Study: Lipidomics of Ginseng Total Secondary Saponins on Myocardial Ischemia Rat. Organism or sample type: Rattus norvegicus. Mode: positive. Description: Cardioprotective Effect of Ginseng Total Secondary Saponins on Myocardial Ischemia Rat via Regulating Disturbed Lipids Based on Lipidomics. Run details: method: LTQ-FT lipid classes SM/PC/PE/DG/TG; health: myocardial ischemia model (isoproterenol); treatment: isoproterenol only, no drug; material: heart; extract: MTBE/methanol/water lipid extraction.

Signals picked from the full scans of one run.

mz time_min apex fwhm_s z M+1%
524.467 10.97 1.4e4 7 - -
492.423 11.00 1.4e4 8 - -
477.393 11.00 1.4e4 4 - -
803.543 11.05 2.8e5 8 1 52
429.240 11.05 9.3e4 10 1 27
819.517 11.05 5.8e4 7 1 49
477.394 11.05 1.5e4 5 - -
413.266 11.06 1.6e5 15 - -
798.587 11.06 1.2e5 9 1 60
495.404 11.06 1.8e4 8 - -
675.676 11.09 7.8e4 5 1 53
728.618 11.11 1.1e4 4 - -
454.293 11.14 6.7e4 15 1 26
414.270 11.14 4.3e4 16 - -
701.691 11.14 1.6e4 4 - -
754.634 11.14 1.4e4 6 - -
447.344 11.14 1.2e4 8 - -
404.236 11.14 1.1e4 8 - -
944.563 11.19 3.7e4 7 1 51
880.509 11.19 3.1e4 7 1 51
863.483 11.19 1.7e4 7 - -
927.535 11.20 3.2e4 9 1 44
463.378 11.25 7.6e4 5 - -
930.524 11.27 2.1e4 8 - -
942.546 11.31 3.9e5 5 1 50
925.519 11.31 1.8e5 5 1 47
947.502 11.31 3.7e4 6 - -
839.483 11.31 2.0e4 4 - -
814.577 11.33 9.1e4 6 1 49
856.510 11.33 3.2e4 4 - -
927.661 11.33 2.2e4 6 - -
809.622 11.34 3.5e4 5 - -
696.538 11.34 2.9e4 5 - -
882.525 11.42 7.4e5 17 1 47
865.498 11.42 4.4e5 17 1 40
887.480 11.42 8.8e4 17 1 53
599.503 11.42 5.4e4 17 1 47
882.462 11.45 9.4e3 10 - -
441.262 11.51 1.6e4 15 - -
860.543 11.56 1.9e4 4 - -
836.543 11.57 3.5e4 4 1 59
801.552 11.59 1.2e5 4 1 48
885.534 11.59 1.4e4 4 - -
944.561 11.66 2.0e4 5 - -
679.511 11.71 1.2e5 6 1 45
403.232 11.71 1.5e4 6 - -
792.595 11.72 6.7e4 25 1 48
828.554 11.72 4.3e4 6 - -
878.569 11.74 3.5e5 5 1 54
675.543 11.74 2.2e5 5 1 48
814.577 11.74 1.3e5 10 1 51
887.481 11.75 2.5e5 5 1 47
884.542 11.75 1.6e5 6 1 57
866.502 11.75 1.3e5 5 - -
754.537 11.75 1.1e5 7 - -
429.373 11.75 7.1e4 5 - -
469.365 11.75 4.9e4 5 - -
841.498 11.75 3.6e4 5 - -
889.497 11.77 2.1e5 5 1 45
867.515 11.77 2.1e5 5 1 48
927.661 11.77 3.3e4 8 - -
778.538 11.78 4.1e5 5 1 48
701.558 11.80 3.8e6 4 1 39
780.554 11.80 5.8e5 5 1 44
723.540 11.80 1.7e5 5 1 40
802.536 11.82 3.7e4 5 - -
804.553 11.83 6.0e5 8 1 45
826.536 11.83 6.9e4 7 - -
854.569 11.85 6.7e5 5 1 57
719.514 11.85 7.6e4 4 - -
721.510 11.85 5.5e4 4 - -
881.589 11.85 2.8e4 4 - -
830.568 11.92 1.6e6 5 1 48
788.543 11.92 1.8e5 5 1 55
754.537 11.92 1.6e5 5 1 42
896.541 11.92 1.3e5 5 1 37
852.551 11.92 5.6e4 5 1 40
879.513 11.92 5.3e4 4 - -
689.558 11.95 5.1e4 4 - -
762.506 11.95 1.8e4 5 - -
730.538 11.97 1.9e5 5 1 42
679.511 11.97 7.9e4 8 - -
809.622 11.97 1.7e4 14 - -
876.559 11.98 5.8e4 4 - -
792.552 11.98 4.0e4 5 - -
856.585 11.98 3.9e4 5 - -
780.553 12.00 5.4e5 6 1 50
788.521 12.01 2.8e5 6 1 48
756.553 12.03 6.9e5 5 1 41
832.585 12.04 1.6e5 5 1 62
828.551 12.04 8.3e4 4 - -
806.568 12.06 4.0e6 5 1 47
403.284 12.06 1.1e5 5 - -
902.575 12.06 1.0e5 5 - -
780.526 12.06 1.7e4 8 - -
878.575 12.09 6.5e4 5 - -
782.568 12.10 3.4e6 5 1 45
804.550 12.10 7.5e4 5 1 52
768.553 12.12 1.1e5 4 - -
744.553 12.15 1.2e5 5 1 50
764.543 12.15 1.1e5 4 - -
403.284 12.15 9.0e4 6 2 53
703.550 12.15 4.5e4 6 - -
806.568 12.16 3.4e6 6 1 51
703.574 12.18 2.1e6 7 1 42
725.556 12.19 5.4e4 5 - -
806.518 12.19 3.4e4 12 - -
740.522 12.21 2.6e5 4 1 41
832.584 12.22 7.3e5 5 1 47
706.537 12.22 2.5e5 7 1 40
703.536 12.22 2.9e4 5 - -
729.590 12.24 1.9e5 5 1 46
836.543 12.24 9.4e4 4 - -
808.584 12.27 9.3e5 4 1 55
732.553 12.27 4.6e5 4 1 45
764.522 12.27 4.5e5 5 1 42
904.590 12.27 2.6e5 4 1 68
782.568 12.30 5.3e6 5 1 44
790.537 12.33 1.0e5 4 - -
577.519 12.34 7.4e4 11 - -
758.568 12.36 5.0e6 4 1 45
766.558 12.36 3.4e5 13 1 57
749.531 12.36 8.9e4 8 - -
784.584 12.42 3.3e6 6 1 49
740.521 12.42 2.9e5 4 - -
766.537 12.45 2.3e5 5 1 38
716.522 12.46 4.0e5 4 1 39
796.584 12.48 2.9e5 4 1 42
746.569 12.48 1.1e5 4 - -
768.589 12.51 4.5e5 5 1 51
834.599 12.52 3.4e6 5 1 54
742.537 12.52 4.1e5 6 1 32
417.300 12.52 9.3e4 4 - -
772.584 12.54 2.7e5 5 1 56
794.605 12.54 1.9e5 4 1 55
744.590 12.55 1.2e5 4 - -
734.568 12.57 3.3e6 4 1 41
731.605 12.58 6.2e5 4 1 41
836.616 12.60 3.3e5 6 1 56
760.584 12.61 2.3e6 7 1 45
792.553 12.64 6.7e5 7 1 52
760.557 12.64 8.5e4 5 - -
810.599 12.66 5.4e6 5 1 48
405.300 12.66 1.5e5 5 - -
786.599 12.73 7.6e6 7 1 45
634.540 12.78 8.9e5 4 1 35
836.615 12.78 1.5e5 4 - -
812.616 12.80 4.5e5 10 1 54
768.553 12.82 1.1e6 6 1 43
718.537 12.83 1.7e6 9 1 43
720.589 12.83 2.1e5 4 1 37
824.616 12.83 1.8e5 5 1 51
774.600 12.83 1.6e5 5 1 52
744.553 12.86 9.9e5 5 1 44
838.631 12.86 4.9e5 6 1 53
796.620 12.86 8.6e4 9 - -
577.518 12.86 3.0e4 7 - -
746.605 12.88 5.6e5 5 1 46
800.615 12.88 3.2e5 4 1 48
794.568 12.88 1.1e5 6 - -
771.636 12.88 1.0e5 4 - -
782.569 12.89 1.2e5 5 - -
770.569 12.89 1.0e5 3 - -
762.600 12.91 1.3e6 4 1 46
758.567 12.91 6.0e4 7 - -
796.584 12.94 3.2e5 4 1 42
789.639 12.94 2.2e4 7 - -
788.614 12.95 6.3e6 6 1 43
759.637 12.98 9.1e5 5 1 39
814.631 12.98 4.4e5 7 1 50
788.669 12.98 4.3e4 8 - -
789.571 12.98 4.1e4 4 - -
788.506 12.98 2.6e4 13 - -
811.668 13.00 6.1e5 7 1 53
785.652 13.03 6.3e5 6 1 50
566.551 13.03 1.1e5 4 - -
636.555 13.04 3.1e5 4 1 38
644.560 13.04 1.0e5 4 - -
824.651 13.04 6.4e4 10 - -
776.616 13.04 5.4e4 4 - -
746.569 13.06 5.6e5 5 1 44
592.566 13.06 9.6e4 4 - -
761.588 13.06 4.2e4 9 - -
686.571 13.07 1.8e5 6 1 43
802.631 13.09 2.0e5 4 1 38
758.569 13.09 6.4e4 8 - -
748.621 13.12 1.7e5 5 1 54
773.652 13.13 3.4e5 5 1 71
774.638 13.13 4.9e4 3 - -
680.479 13.15 1.9e6 5 1 49
663.453 13.15 9.4e5 4 1 47
723.510 13.15 1.4e5 5 - -
731.490 13.15 1.1e5 7 - -
799.668 13.16 3.7e5 6 1 49
688.586 13.18 1.4e5 5 - -
667.526 13.21 2.5e5 4 1 38
683.500 13.21 1.7e5 5 1 53
792.595 13.21 8.9e4 12 - -
662.571 13.22 2.0e6 4 1 42
790.630 13.22 9.0e4 5 - -
645.545 13.22 7.7e4 8 - -
680.515 13.22 3.8e4 4 - -
816.647 13.24 1.3e5 4 1 57
946.718 13.24 9.9e4 4 - -
617.511 13.25 1.5e5 6 1 40
577.519 13.25 1.1e5 5 - -
612.556 13.27 1.1e6 5 1 37
633.485 13.27 1.1e5 5 - -
648.628 13.28 1.1e5 5 - -
701.494 13.28 3.3e4 10 - -
813.683 13.30 1.5e6 8 1 49
638.571 13.30 4.2e5 7 1 49
787.668 13.31 1.5e6 5 1 49
868.678 13.31 4.5e4 5 - -
842.663 13.31 4.2e4 5 - -
809.650 13.31 3.6e4 5 - -
594.582 13.34 1.2e5 5 1 41
835.665 13.34 5.1e4 6 - -
664.586 13.36 4.1e4 9 - -
668.594 13.37 3.4e4 5 - -
792.553 13.37 1.7e4 28 - -
646.612 13.39 1.7e5 5 1 48
620.597 13.39 1.6e5 5 1 43
648.592 13.39 6.6e4 5 - -
690.602 13.40 7.4e4 5 - -
815.704 13.40 2.7e4 4 - -
674.607 13.44 4.3e4 6 - -
809.621 13.44 3.1e4 7 1 58
827.699 13.47 7.8e4 6 1 57
801.683 13.48 7.9e5 5 1 49
823.666 13.48 7.0e4 5 1 69
680.582 13.48 6.1e4 5 - -
706.597 13.51 2.8e4 5 - -
801.628 13.53 1.2e4 9 - -
727.565 13.54 9.8e4 5 1 58
620.561 13.54 6.2e4 8 1 47
744.591 13.56 4.3e5 5 1 62
634.613 13.56 9.3e4 5 1 44
765.520 13.56 5.4e4 5 1 51
749.548 13.56 5.1e4 5 - -
974.750 13.57 9.2e4 5 1 60
640.587 13.57 4.1e4 5 - -
793.598 13.57 3.6e4 43 - -
661.515 13.59 3.1e4 7 - -
870.694 13.63 4.6e4 6 - -
837.681 13.65 1.5e5 6 1 55
841.715 13.65 5.1e4 5 - -
407.850 13.65 3.9e4 6 - -
815.699 13.66 1.5e6 6 1 56
853.655 13.66 3.2e4 6 - -
622.613 13.71 1.4e5 5 1 41
604.602 13.71 3.8e4 4 - -
648.628 13.72 3.3e5 8 1 49
670.610 13.72 7.4e4 7 1 43
630.618 13.74 6.0e4 8 1 62
844.680 13.75 1.0e5 5 1 68
650.644 13.75 3.5e4 20 - -
761.589 13.75 1.3e4 5 - -
622.576 13.83 1.2e5 6 1 49
643.506 13.83 9.0e4 6 - -
628.535 13.83 1.5e4 5 - -
817.717 13.83 1.3e4 3 - -
769.556 13.83 1.3e4 14 - -
679.511 13.86 1.4e5 21 1 33
829.715 13.86 1.2e5 7 1 50
848.631 13.86 3.9e4 5 1 62
696.537 13.86 3.0e4 17 - -
816.704 13.86 2.9e4 3 - -
702.497 13.86 2.4e4 8 - -
636.628 13.88 1.4e5 5 1 42
618.618 13.88 3.9e4 5 - -
658.610 13.88 2.9e4 4 - -
744.552 13.88 1.6e4 9 - -
663.647 13.88 1.4e4 4 - -
810.625 13.97 1.5e4 4 - -
811.603 13.98 1.0e4 11 - -
817.610 14.05 1.4e5 12 - -
812.603 14.05 4.8e4 8 - -
815.580 14.06 4.4e4 14 - -
813.695 14.06 3.5e4 8 - -
812.653 14.08 4.5e6 8 1 59
795.628 14.08 4.6e5 6 1 56
406.327 14.08 1.3e5 8 2 50
834.587 14.08 1.1e5 13 - -
863.665 14.08 7.2e4 9 1 64
812.443 14.08 2.9e4 6 - -
650.644 14.09 1.3e5 9 1 47
818.613 14.09 7.8e4 11 1 46
813.606 14.09 4.3e4 4 - -
702.496 14.09 3.6e4 8 - -
813.748 14.09 2.1e4 4 - -
840.685 14.11 4.0e4 10 - -
833.583 14.12 1.7e5 12 - -
837.710 14.15 5.3e4 5 1 48
841.689 14.15 1.9e4 7 - -
810.625 14.24 1.0e4 5 - -
664.659 14.27 3.1e4 6 1 44
927.661 14.27 1.4e4 19 - -
719.541 14.27 1.2e4 24 - -
787.603 14.29 1.0e4 10 - -
968.770 14.37 1.3e4 9 - -
533.527 14.38 1.5e4 6 - -
760.585 14.40 1.1e4 16 - -
964.900 14.46 3.1e4 11 1 41
918.754 14.48 1.7e4 15 1 59
944.770 14.49 3.1e4 17 1 61
630.618 14.49 2.0e4 8 - -
842.722 14.49 2.0e4 7 - -
678.675 14.51 1.4e4 5 - -
899.710 14.51 1.2e4 5 - -
792.553 14.51 1.2e4 22 - -
889.667 14.51 1.1e4 8 - -
965.699 14.51 1.0e4 11 - -
744.552 14.51 9.0e3 17 - -
894.754 14.54 8.1e4 7 1 65
868.738 14.54 3.2e4 7 1 52
915.684 14.54 2.0e4 7 1 88
441.189 14.54 1.3e4 8 - -
766.558 14.55 8.8e3 12 - -
970.786 14.62 1.5e4 17 - -
680.515 14.63 4.6e4 33 - -
403.233 14.63 1.5e4 6 - -
696.537 14.65 2.7e4 6 - -
787.604 14.65 1.2e4 16 - -
880.717 14.69 1.1e6 6 1 60
679.511 14.69 1.3e5 33 - -
885.673 14.69 8.6e4 7 1 57
814.577 14.69 8.1e4 10 - -
701.493 14.69 8.0e4 23 - -
863.691 14.69 6.7e4 6 1 60
931.728 14.69 3.2e4 5 1 70
440.358 14.69 2.1e4 6 2 59
717.467 14.69 1.9e4 8 - -
768.553 14.69 1.7e4 40 - -
869.742 14.69 9.8e3 6 - -
901.646 14.71 1.1e5 7 1 74
908.748 14.71 2.3e4 10 - -
590.237 14.82 9.2e3 4 - -
941.698 14.83 2.4e4 9 1 87
967.715 14.83 1.5e4 4 - -
920.770 14.85 1.3e5 7 1 74
946.785 14.85 7.6e4 8 - -
818.723 14.85 6.9e4 9 1 66
793.598 14.85 4.5e4 6 - -
894.753 14.85 3.6e4 13 - -
792.707 14.85 3.1e4 8 1 70
972.801 14.85 2.9e4 19 - -
844.738 14.86 1.7e5 10 1 52
865.668 14.86 2.2e4 6 - -
905.679 14.86 1.0e4 18 - -
947.789 14.89 5.1e4 10 1 35
875.708 14.89 2.1e4 7 - -
896.769 14.91 7.5e5 8 1 68
870.754 14.91 3.7e5 8 1 57
917.699 14.91 6.1e4 10 1 76
901.725 14.91 4.5e4 8 1 56
891.683 14.91 3.9e4 10 1 64
846.745 14.91 3.1e4 8 - -
448.385 14.91 1.5e4 7 - -
893.773 14.96 9.8e4 7 1 58
810.600 14.97 2.8e4 23 - -
599.503 14.99 1.0e4 7 - -
690.617 15.00 2.0e4 6 - -
718.537 15.00 1.2e4 18 - -
786.600 15.03 4.6e4 23 1 45
758.568 15.03 2.6e4 19 1 44
811.603 15.03 1.9e4 18 - -
948.801 15.08 6.2e4 10 - -
950.805 15.08 1.8e4 7 - -
782.569 15.09 2.2e4 24 - -
760.584 15.09 1.6e4 25 - -
858.754 15.12 3.4e4 9 1 57
884.770 15.12 1.7e4 10 1 84
973.804 15.12 1.7e4 20 - -
832.738 15.12 1.4e4 7 - -
923.789 15.17 1.1e5 18 1 30
944.718 15.17 2.1e4 12 - -
922.785 15.22 1.6e5 20 - -
943.714 15.22 3.6e4 11 - -
927.740 15.22 1.2e4 8 - -
975.820 15.23 1.6e4 7 - -
806.723 15.23 1.2e4 7 - -
949.804 15.29 6.1e4 10 1 25
867.683 15.29 3.8e4 10 - -
820.738 15.31 1.6e5 8 1 54
794.722 15.31 3.6e4 11 - -
846.754 15.32 4.6e5 9 1 55
893.699 15.32 1.1e5 15 1 44
877.725 15.32 6.3e4 12 - -
696.537 15.32 2.0e4 6 - -
873.737 15.32 1.9e4 11 - -
872.769 15.34 1.0e6 10 1 61
851.709 15.34 2.2e4 15 - -
815.581 15.34 1.7e4 13 - -
898.785 15.37 8.7e5 10 1 69
872.733 15.37 3.7e4 8 - -
878.728 15.37 3.2e4 10 - -
904.744 15.39 3.9e4 13 - -
846.719 15.39 1.0e4 5 - -
449.393 15.40 3.0e4 4 - -
